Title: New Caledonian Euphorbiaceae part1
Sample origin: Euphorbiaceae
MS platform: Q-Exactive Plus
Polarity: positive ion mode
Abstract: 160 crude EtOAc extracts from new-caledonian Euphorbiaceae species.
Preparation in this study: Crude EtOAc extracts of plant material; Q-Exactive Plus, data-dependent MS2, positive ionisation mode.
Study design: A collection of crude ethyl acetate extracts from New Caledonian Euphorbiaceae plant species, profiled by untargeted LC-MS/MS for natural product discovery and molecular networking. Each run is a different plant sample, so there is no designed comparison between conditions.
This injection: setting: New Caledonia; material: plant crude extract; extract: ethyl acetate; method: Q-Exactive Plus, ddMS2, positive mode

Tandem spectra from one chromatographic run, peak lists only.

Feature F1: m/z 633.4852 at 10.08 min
78.021 | 0.01; 81.070 | 0.02; 93.070 | 0.01; 95.086 | 0.01;
107.086 | 0.02; 121.102 | 0.01; 123.116 | 0.01; 135.117 | 0.01;
147.042 | 0.09; 161.133 | 0.01; 203.105 | 0.02; 204.112 | 0.56;
205.116 | 0.05; 255.233 | 0.01; 355.213 | 0.01; 366.179 | 0.01;
367.189 | 0.16; 451.355 | 0.05; 452.362 | 0.01; 457.701 | 0.01;
633.485 | 1.00

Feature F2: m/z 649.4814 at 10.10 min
119.085 | 0.03; 147.042 | 0.16; 148.049 | 0.11; 187.036 | 0.14;
202.061 | 0.04; 204.112 | 0.95; 205.116 | 0.06; 217.120 | 0.05;
243.100 | 0.04; 333.201 | 0.03; 355.187 | 0.06; 355.227 | 0.03;
383.183 | 0.45; 450.347 | 0.06; 453.333 | 0.19; 454.342 | 0.12;
468.357 | 1.00; 469.358 | 0.14; 605.492 | 0.28; 627.536 | 0.03;
631.466 | 0.12; 649.478 | 0.96

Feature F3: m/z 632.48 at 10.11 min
81.071 | 0.02; 93.070 | 0.01; 95.086 | 0.02; 109.101 | 0.02;
119.086 | 0.01; 134.034 | 0.01; 135.117 | 0.01; 147.042 | 0.19;
204.112 | 1.00; 205.116 | 0.03; 222.122 | 0.02; 258.194 | 0.01;
344.885 | 0.01; 366.177 | 0.02; 367.188 | 0.14; 405.805 | 0.01;
451.355 | 0.15; 452.356 | 0.02; 460.210 | 0.01

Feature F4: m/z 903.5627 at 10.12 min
81.070 | 0.09; 475.213 | 0.07; 491.207 | 0.16; 501.229 | 0.19;
519.241 | 0.29; 520.238 | 0.08; 531.240 | 0.38; 537.250 | 0.09;
547.234 | 1.00; 548.237 | 0.22; 557.216 | 0.15; 559.235 | 0.08;
563.231 | 0.12; 564.234 | 0.13; 565.246 | 0.27; 575.229 | 0.33;
576.230 | 0.11; 591.260 | 0.36; 592.264 | 0.22; 607.256 | 0.36;
608.257 | 0.08; 625.264 | 0.09

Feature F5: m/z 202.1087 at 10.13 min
63.980 | 0.01; 63.983 | 0.06; 68.050 | 0.03; 79.030 | 0.05;
93.045 | 0.05; 95.061 | 0.03; 114.956 | 0.01; 119.061 | 0.03;
120.056 | 0.16; 121.064 | 0.04; 134.071 | 0.03; 145.101 | 0.02;
159.117 | 0.03; 161.082 | 1.00; 162.088 | 0.03; 175.098 | 0.03;
179.093 | 0.06; 187.075 | 0.02; 202.110 | 0.05

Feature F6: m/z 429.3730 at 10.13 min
57.071 | 0.17; 69.071 | 0.05; 71.086 | 0.13; 81.070 | 0.06;
83.086 | 0.03; 85.102 | 0.08; 95.086 | 0.07; 109.101 | 0.03;
149.096 | 0.08; 159.117 | 0.03; 163.112 | 0.13; 164.083 | 0.09;
165.091 | 1.00; 166.094 | 0.06; 175.112 | 0.05; 177.091 | 0.12;
187.112 | 0.03; 191.107 | 0.14; 201.127 | 0.03; 205.122 | 0.12;
219.138 | 0.05; 311.294 | 0.03

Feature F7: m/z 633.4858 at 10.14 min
69.071 | 0.02; 93.071 | 0.03; 109.102 | 0.03; 119.086 | 0.03;
121.102 | 0.03; 147.041 | 0.13; 186.066 | 0.02; 199.170 | 0.02;
203.105 | 0.02; 204.112 | 0.73; 205.117 | 0.09; 222.123 | 0.02;
242.117 | 0.02; 367.187 | 0.16; 451.355 | 0.04; 484.743 | 0.02;
633.486 | 1.00

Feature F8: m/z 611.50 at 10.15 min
57.070 | 0.03; 69.070 | 0.03; 71.086 | 0.04; 81.070 | 0.02;
83.086 | 0.02; 95.086 | 0.03; 99.081 | 0.02; 111.044 | 0.09;
135.117 | 0.02; 151.076 | 0.02; 163.111 | 0.03; 165.091 | 1.00;
166.094 | 0.24; 167.096 | 0.02; 177.091 | 0.03; 181.122 | 0.08;
182.125 | 0.02; 191.107 | 0.02; 203.106 | 0.05; 204.109 | 0.02;
205.122 | 0.03; 217.122 | 0.16

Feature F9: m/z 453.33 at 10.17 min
95.086 | 0.02; 187.036 | 1.00; 188.040 | 0.04; 201.864 | 0.03;
208.883 | 0.16; 226.894 | 0.13; 280.868 | 0.02; 285.815 | 0.13;
287.830 | 0.04; 291.805 | 0.11; 298.822 | 0.03; 307.801 | 0.02;
308.807 | 0.35; 309.813 | 0.06; 318.792 | 0.60; 325.810 | 0.14;
326.816 | 0.12; 336.803 | 0.58; 359.815 | 0.09; 363.790 | 0.10;
381.800 | 0.06; 453.332 | 0.11

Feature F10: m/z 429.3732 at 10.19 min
57.071 | 0.16; 69.070 | 0.04; 71.086 | 0.14; 81.070 | 0.05;
83.086 | 0.04; 85.102 | 0.08; 95.086 | 0.07; 109.101 | 0.05;
137.096 | 0.03; 149.096 | 0.11; 159.117 | 0.03; 163.111 | 0.14;
164.083 | 0.11; 165.091 | 1.00; 166.094 | 0.05; 175.112 | 0.05;
177.091 | 0.13; 191.106 | 0.13; 201.127 | 0.03; 205.122 | 0.12;
219.138 | 0.06; 311.294 | 0.03

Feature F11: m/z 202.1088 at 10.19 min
65.972 | 0.01; 68.050 | 0.01; 79.030 | 0.05; 93.045 | 0.06;
95.061 | 0.02; 119.061 | 0.02; 120.056 | 0.14; 121.064 | 0.04;
134.071 | 0.04; 145.101 | 0.03; 159.117 | 0.03; 161.082 | 1.00;
162.087 | 0.04; 175.098 | 0.03; 179.092 | 0.05; 202.110 | 0.12

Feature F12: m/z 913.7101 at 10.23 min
63.926 | 0.02; 63.929 | 0.03; 69.070 | 0.01; 81.070 | 0.01;
85.077 | 0.01; 93.070 | 0.01; 95.086 | 0.01; 107.086 | 0.01;
121.101 | 0.01; 135.117 | 0.01; 223.095 | 0.02; 459.344 | 0.13;
459.403 | 0.01; 460.351 | 0.02; 467.316 | 0.02; 468.317 | 0.01;
469.331 | 0.05; 469.397 | 0.01; 470.333 | 0.02; 477.355 | 0.33;
478.357 | 0.05; 913.709 | 1.00

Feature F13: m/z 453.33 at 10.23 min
187.036 | 0.59; 201.864 | 0.08; 208.882 | 0.19; 226.894 | 0.21;
274.803 | 0.05; 285.815 | 0.26; 287.830 | 0.12; 290.798 | 0.05;
291.804 | 0.12; 307.800 | 0.05; 308.807 | 0.67; 309.815 | 0.09;
318.792 | 1.00; 319.797 | 0.04; 325.810 | 0.25; 326.818 | 0.16;
336.802 | 0.75; 354.813 | 0.04; 359.817 | 0.10; 363.791 | 0.16;
381.799 | 0.13; 453.331 | 0.12

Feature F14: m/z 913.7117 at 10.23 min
81.071 | 0.04; 93.071 | 0.02; 95.086 | 0.02; 101.072 | 0.01;
105.070 | 0.01; 109.102 | 0.01; 121.101 | 0.01; 149.133 | 0.01;
223.095 | 0.02; 459.344 | 0.21; 460.348 | 0.08; 469.330 | 0.05;
477.355 | 0.52; 478.359 | 0.21; 479.368 | 0.01; 547.240 | 0.02;
575.231 | 0.05; 577.246 | 0.03; 587.235 | 0.03; 659.364 | 0.04;
855.688 | 0.01; 913.710 | 1.00

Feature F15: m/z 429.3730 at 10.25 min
57.071 | 0.20; 69.071 | 0.06; 71.086 | 0.13; 81.070 | 0.06;
83.086 | 0.03; 85.102 | 0.09; 95.086 | 0.07; 109.101 | 0.03;
137.096 | 0.03; 149.096 | 0.10; 163.112 | 0.16; 164.083 | 0.09;
165.091 | 1.00; 166.094 | 0.05; 175.112 | 0.06; 177.091 | 0.14;
177.127 | 0.03; 191.107 | 0.15; 201.127 | 0.03; 205.122 | 0.16;
219.138 | 0.06; 311.295 | 0.05

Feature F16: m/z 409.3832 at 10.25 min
67.055 | 0.07; 69.070 | 0.16; 81.070 | 0.61; 83.086 | 0.17;
95.086 | 1.00; 107.086 | 0.22; 109.101 | 0.54; 111.117 | 0.12;
121.101 | 0.28; 123.117 | 0.39; 133.101 | 0.17; 135.117 | 0.25;
137.132 | 0.61; 147.117 | 0.14; 149.133 | 0.30; 161.132 | 0.16;
163.148 | 0.19; 175.149 | 0.08; 177.164 | 0.13; 231.211 | 0.19;
257.226 | 0.15; 271.242 | 0.14

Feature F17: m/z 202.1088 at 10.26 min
64.075 | 0.09; 68.050 | 0.03; 79.030 | 0.06; 93.045 | 0.05;
95.060 | 0.01; 96.045 | 0.01; 119.060 | 0.03; 120.056 | 0.15;
121.064 | 0.04; 134.071 | 0.04; 145.101 | 0.05; 159.117 | 0.03;
161.082 | 1.00; 162.088 | 0.05; 175.098 | 0.01; 179.093 | 0.05;
202.109 | 0.11

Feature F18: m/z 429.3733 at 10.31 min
57.071 | 0.17; 69.070 | 0.05; 71.086 | 0.15; 81.070 | 0.09;
83.086 | 0.03; 85.102 | 0.08; 95.086 | 0.07; 109.101 | 0.04;
137.096 | 0.03; 149.096 | 0.09; 163.112 | 0.15; 164.083 | 0.08;
165.091 | 1.00; 166.094 | 0.06; 173.133 | 0.03; 175.112 | 0.06;
177.091 | 0.13; 187.111 | 0.03; 191.107 | 0.13; 205.122 | 0.12;
219.138 | 0.06; 311.294 | 0.07

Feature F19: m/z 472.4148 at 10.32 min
57.071 | 0.06; 58.029 | 0.22; 69.070 | 0.07; 71.086 | 0.10;
81.070 | 0.27; 83.086 | 0.05; 95.086 | 0.14; 105.070 | 0.10;
107.086 | 0.11; 109.101 | 0.05; 121.101 | 0.07; 123.117 | 0.05;
133.101 | 0.06; 135.117 | 0.05; 145.101 | 0.11; 147.116 | 0.06;
159.117 | 0.12; 161.132 | 0.12; 395.366 | 0.14; 454.404 | 1.00;
455.404 | 0.17; 472.416 | 0.96

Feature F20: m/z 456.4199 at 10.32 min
57.070 | 0.03; 60.045 | 0.11; 69.070 | 0.03; 70.066 | 0.05;
71.086 | 0.03; 81.070 | 0.21; 85.101 | 0.02; 93.070 | 0.05;
95.086 | 0.05; 97.102 | 0.02; 107.086 | 0.03; 109.101 | 0.03;
111.117 | 0.02; 121.102 | 0.02; 133.101 | 0.02; 135.117 | 0.03;
147.116 | 0.03; 161.132 | 0.03; 175.148 | 0.02; 397.383 | 0.03;
438.410 | 0.02; 456.420 | 1.00

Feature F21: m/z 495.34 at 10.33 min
81.070 | 0.10; 208.883 | 0.10; 226.893 | 0.13; 280.867 | 0.10;
285.815 | 0.20; 291.804 | 0.15; 299.197 | 0.05; 307.798 | 0.05;
308.807 | 0.24; 309.814 | 0.12; 317.208 | 0.12; 318.791 | 0.95;
319.795 | 0.16; 325.811 | 0.20; 326.818 | 0.04; 336.802 | 1.00;
337.805 | 0.10; 363.789 | 0.12; 381.800 | 0.13; 408.786 | 0.08;
426.795 | 0.11; 495.342 | 0.13

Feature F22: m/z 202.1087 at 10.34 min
68.050 | 0.03; 79.030 | 0.04; 93.045 | 0.06; 95.061 | 0.01;
95.086 | 0.01; 102.092 | 0.01; 107.086 | 0.01; 119.060 | 0.03;
119.086 | 0.01; 120.056 | 0.13; 121.064 | 0.04; 134.071 | 0.05;
145.101 | 0.03; 147.116 | 0.02; 159.117 | 0.03; 161.082 | 1.00;
162.088 | 0.04; 175.098 | 0.03; 179.093 | 0.05; 202.108 | 0.13

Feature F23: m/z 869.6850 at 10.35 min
81.070 | 0.01; 95.086 | 0.01; 105.070 | 0.01; 107.086 | 0.01;
109.102 | 0.01; 165.093 | 0.01; 223.095 | 0.03; 433.329 | 0.26;
434.335 | 0.03; 459.344 | 0.27; 460.351 | 0.04; 702.421 | 0.01;
705.539 | 0.01; 869.683 | 1.00

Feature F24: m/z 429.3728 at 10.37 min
57.071 | 0.19; 69.070 | 0.05; 71.086 | 0.14; 81.070 | 0.07;
83.086 | 0.03; 85.102 | 0.07; 95.086 | 0.07; 109.101 | 0.04;
137.096 | 0.03; 149.096 | 0.10; 163.112 | 0.16; 164.083 | 0.10;
165.091 | 1.00; 166.094 | 0.05; 175.112 | 0.07; 177.091 | 0.12;
187.111 | 0.03; 191.106 | 0.17; 201.127 | 0.03; 205.122 | 0.15;
219.138 | 0.05; 311.294 | 0.05

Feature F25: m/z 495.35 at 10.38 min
63.926 | 0.19; 63.930 | 0.13; 208.883 | 0.09; 226.894 | 0.15;
280.867 | 0.08; 285.815 | 0.18; 287.832 | 0.04; 291.805 | 0.11;
308.808 | 0.22; 309.815 | 0.09; 317.206 | 0.04; 318.792 | 1.00;
319.793 | 0.14; 325.810 | 0.19; 326.816 | 0.10; 336.803 | 0.92;
337.805 | 0.09; 359.817 | 0.07; 363.789 | 0.09; 381.799 | 0.15;
408.790 | 0.04; 426.799 | 0.09

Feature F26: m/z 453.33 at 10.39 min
65.930 | 0.08; 187.037 | 0.51; 208.882 | 0.21; 226.893 | 0.32;
269.821 | 0.05; 280.868 | 0.10; 285.816 | 0.26; 287.831 | 0.08;
291.805 | 0.18; 298.824 | 0.08; 308.808 | 0.75; 309.815 | 0.10;
314.819 | 0.08; 318.792 | 1.00; 325.810 | 0.29; 326.817 | 0.15;
336.803 | 0.85; 343.821 | 0.08; 359.818 | 0.12; 363.789 | 0.17;
381.800 | 0.12; 453.332 | 0.14

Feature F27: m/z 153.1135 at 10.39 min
56.050 | 0.04; 59.061 | 0.10; 68.050 | 0.10; 70.066 | 0.15;
71.061 | 0.07; 72.045 | 0.03; 83.061 | 0.06; 85.076 | 0.11;
95.061 | 0.30; 97.076 | 0.08; 107.086 | 0.03; 109.076 | 0.12;
110.072 | 0.16; 111.080 | 0.11; 111.092 | 0.30; 112.087 | 0.77;
122.071 | 0.09; 126.102 | 0.03; 135.091 | 0.04; 136.087 | 0.59;
137.090 | 0.03; 153.113 | 1.00

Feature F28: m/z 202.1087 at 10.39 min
68.050 | 0.02; 79.029 | 0.05; 93.045 | 0.06; 95.060 | 0.02;
114.956 | 0.02; 119.060 | 0.03; 120.056 | 0.17; 121.064 | 0.04;
134.071 | 0.03; 145.101 | 0.03; 149.081 | 0.02; 159.117 | 0.03;
161.082 | 1.00; 162.088 | 0.05; 175.098 | 0.02; 179.093 | 0.05;
202.108 | 0.14

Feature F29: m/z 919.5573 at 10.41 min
420.231 | 0.15; 448.271 | 0.15; 452.220 | 0.13; 475.209 | 0.29;
477.272 | 0.45; 485.235 | 0.13; 491.244 | 1.00; 492.248 | 0.23;
503.246 | 0.38; 504.253 | 0.22; 505.263 | 0.22; 506.269 | 0.22;
507.280 | 0.13; 515.244 | 0.14; 518.231 | 0.41; 519.280 | 0.69;
531.238 | 0.22; 535.264 | 0.43; 549.250 | 0.19; 563.266 | 0.74;
564.269 | 0.17; 651.281 | 0.13

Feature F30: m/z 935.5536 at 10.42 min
420.228 | 0.17; 433.237 | 0.12; 447.212 | 0.16; 448.268 | 0.16;
452.219 | 0.12; 461.235 | 0.22; 465.228 | 0.43; 491.209 | 0.12;
492.214 | 0.14; 493.212 | 0.21; 503.244 | 1.00; 504.250 | 0.56;
507.272 | 0.13; 521.253 | 0.11; 534.228 | 0.32; 535.277 | 0.33;
537.243 | 0.12; 551.252 | 0.19; 565.242 | 0.12; 579.261 | 0.56;
580.262 | 0.19; 667.271 | 0.11
